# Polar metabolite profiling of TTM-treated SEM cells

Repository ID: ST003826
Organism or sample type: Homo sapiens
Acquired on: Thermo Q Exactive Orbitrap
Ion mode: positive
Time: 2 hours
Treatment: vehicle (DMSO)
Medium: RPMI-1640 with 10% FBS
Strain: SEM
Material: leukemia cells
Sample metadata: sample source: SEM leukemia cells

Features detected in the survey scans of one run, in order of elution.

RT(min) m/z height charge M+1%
11.34 484.278 1.1e5 - -
11.34 341.219 1.1e5 - -
11.34 470.095 1.1e5 - -
11.34 363.053 1.0e5 - -
11.34 147.092 9.9e4 - -
11.36 467.999 1.2e5 - -
11.36 367.135 1.2e5 - -
11.36 245.114 1.2e5 - -
11.36 112.095 1.1e5 - -
11.38 181.009 3.2e5 - -
11.38 361.089 2.6e5 - -
11.38 331.115 9.0e4 - -
11.40 237.120 8.3e5 - -
11.40 289.067 2.4e5 - -
11.42 280.067 4.1e5 - -
11.42 409.098 1.8e5 - -
11.42 410.094 1.5e5 - -
11.42 389.120 1.2e5 - -
11.42 317.110 1.0e5 - -
11.46 295.086 1.2e5 - -
11.46 146.166 1.2e5 - -
11.46 400.110 1.1e5 - -
11.47 354.084 1.7e5 - -
11.49 154.050 9.4e4 - -
11.51 345.093 1.8e5 - -
11.51 262.057 1.3e5 - -
11.51 164.129 1.3e5 - -
11.51 398.094 1.0e5 - -
11.51 442.099 8.9e4 - -
11.53 310.077 9.5e5 1 10
11.53 313.067 4.9e5 - -
11.53 382.099 3.4e5 - -
11.53 243.062 3.1e5 - -
11.53 709.793 2.7e5 - -
11.53 174.998 2.1e5 - -
11.53 434.094 2.1e5 - -
11.53 404.083 1.9e5 - -
11.53 621.320 1.8e5 - -
11.53 319.078 1.8e5 - -
11.53 452.105 1.8e5 - -
11.53 243.135 1.8e5 - -
11.53 380.083 1.6e5 - -
11.53 187.035 1.6e5 - -
11.53 303.033 1.6e5 - -
11.53 211.020 1.3e5 - -
11.53 302.051 1.3e5 - -
11.53 255.009 1.2e5 - -
11.53 405.067 1.2e5 - -
11.53 349.088 1.2e5 - -
11.53 274.068 1.2e5 - -
11.53 327.152 1.1e5 - -
11.53 403.099 1.1e5 - -
11.53 383.130 1.0e5 - -
11.53 185.064 1.0e5 - -
11.53 325.054 9.6e4 - -
11.53 152.035 9.6e4 - -
11.53 417.066 9.2e4 - -
11.53 207.125 8.8e4 - -
11.53 297.072 8.7e4 - -
11.55 710.366 1.5e5 - -
11.55 361.077 1.2e5 - -
11.55 364.100 1.1e5 - -
11.57 710.223 1.9e5 - -
11.57 190.072 1.7e5 - -
11.57 348.057 1.1e5 - -
11.57 103.131 1.1e5 - -
11.59 621.445 2.0e5 - -
11.59 464.105 1.4e5 - -
11.59 828.260 1.2e5 - -
11.59 238.039 1.0e5 - -
11.59 234.098 8.8e4 - -
11.61 164.067 7.6e5 - -
11.61 195.026 7.1e5 - -
11.61 271.057 3.8e5 - -
11.61 340.088 3.7e5 - -
11.61 443.053 2.0e5 - -
11.61 422.094 1.7e5 - -
11.61 298.077 1.6e5 - -
11.61 446.094 1.6e5 - -
11.61 82.014 1.3e5 - -
11.61 228.976 1.2e5 - -
11.61 247.045 1.1e5 - -
11.61 165.051 1.1e5 - -
11.61 337.097 1.0e5 - -
11.61 166.065 1.0e5 - -
11.61 225.072 1.0e5 - -
11.61 200.041 9.2e4 - -
11.61 323.109 8.9e4 - -
11.63 211.003 2.3e5 - -
11.63 160.181 1.3e5 - -
11.63 465.035 1.1e5 - -
11.65 362.072 2.0e5 - -
11.65 156.991 1.7e5 - -
11.65 213.036 1.5e5 - -
11.65 188.092 8.9e4 - -
11.67 211.108 6.1e5 - -
11.67 307.078 5.7e5 - -
11.67 318.046 5.6e5 - -
11.67 240.072 3.8e5 - -
11.67 709.937 3.7e5 - -
11.67 245.027 3.3e5 - -
11.67 203.151 3.1e5 - -
11.67 223.045 2.4e5 - -
11.67 619.168 2.3e5 - -
11.67 375.056 2.2e5 - -
11.67 251.116 1.9e5 - -
11.67 314.051 1.9e5 - -
11.67 716.985 1.9e5 - -
11.67 613.160 1.6e5 - -
11.67 197.023 1.4e5 - -
11.67 300.035 1.4e5 - -
11.67 141.051 1.3e5 - -
11.67 190.035 1.2e5 - -
11.67 236.052 1.2e5 - -
11.67 345.045 1.1e5 - -
11.67 269.100 1.0e5 - -
11.69 454.098 1.8e5 - -
11.69 295.212 1.2e5 - -
11.69 528.943 1.1e5 - -
11.69 181.061 1.1e5 - -
11.69 282.119 9.6e4 - -
11.69 590.092 9.5e4 - -
11.69 187.024 9.4e4 - -
11.69 428.083 9.2e4 - -
11.71 486.982 1.8e5 - -
11.71 115.039 1.2e5 - -
11.73 268.067 1.5e5 - -
11.73 395.996 1.4e5 - -
11.73 360.056 9.7e4 - -
11.77 506.961 6.0e5 - -
11.77 216.051 5.9e5 - -
11.77 506.945 2.8e5 1 27
11.77 547.974 2.7e5 - -
11.77 710.080 2.6e5 - -
11.77 343.067 1.6e5 - -
11.77 523.974 1.4e5 - -
11.77 253.104 1.3e5 - -
11.77 530.036 1.2e5 - -
11.77 561.971 1.2e5 - -
11.77 710.510 1.0e5 - -
11.77 391.088 1.0e5 - -
11.77 245.077 9.9e4 - -
11.77 122.082 9.3e4 - -
11.79 522.934 9.2e4 - -
11.79 544.944 9.1e4 - -
11.81 229.032 9.5e4 - -
11.82 321.093 1.2e5 - -
11.84 290.051 3.2e5 - -
11.86 207.109 5.8e5 - -
11.86 444.033 5.7e5 1 13
11.86 213.088 4.4e5 - -
11.86 193.035 3.6e5 - -
11.86 257.092 3.2e5 - -
11.86 375.104 2.7e5 - -
11.86 175.024 2.1e5 - -
11.86 230.991 1.9e5 - -
11.86 249.072 1.5e5 - -
11.86 214.228 8.9e4 - -
11.88 210.061 9.2e5 - -
11.88 144.066 5.7e5 - -
11.88 394.099 4.0e5 - -
11.88 147.029 1.2e5 - -
11.88 289.115 1.2e5 - -
11.92 712.508 1.3e5 - -
11.94 322.077 7.9e5 1 12
11.94 324.093 7.7e5 1 11
11.94 126.055 6.0e5 - -
11.94 181.090 4.0e5 - -
11.94 163.080 3.9e5 - -
11.96 320.062 2.1e5 - -
11.96 337.088 1.4e5 - -
11.96 712.078 1.3e5 - -
11.96 265.075 1.2e5 - -
11.96 295.086 8.6e4 - -
11.98 215.081 8.3e5 - -
11.98 349.088 9.6e4 - -
11.98 623.320 8.6e4 - -
12.00 365.120 1.4e5 - -
12.00 338.072 1.4e5 - -
12.00 97.992 1.3e5 - -
12.02 125.071 9.2e5 - -
12.02 505.978 2.5e5 - -
12.02 206.067 2.2e5 - -
12.02 712.221 2.1e5 - -
12.02 180.045 1.5e5 - -
12.02 543.961 1.2e5 - -
12.02 269.062 1.1e5 - -
12.02 506.116 9.8e4 - -
12.02 142.939 8.7e4 - -
12.04 139.018 3.0e5 - -
12.04 712.365 2.2e5 - -
12.04 505.962 1.8e5 - -
12.04 285.040 1.2e5 - -
12.04 116.144 1.0e5 - -
12.06 356.083 1.9e5 - -
12.06 112.051 1.2e5 - -
12.10 368.083 2.7e5 - -
12.10 378.067 1.2e5 - -
12.10 272.039 1.0e5 - -
12.12 245.027 6.7e5 - -
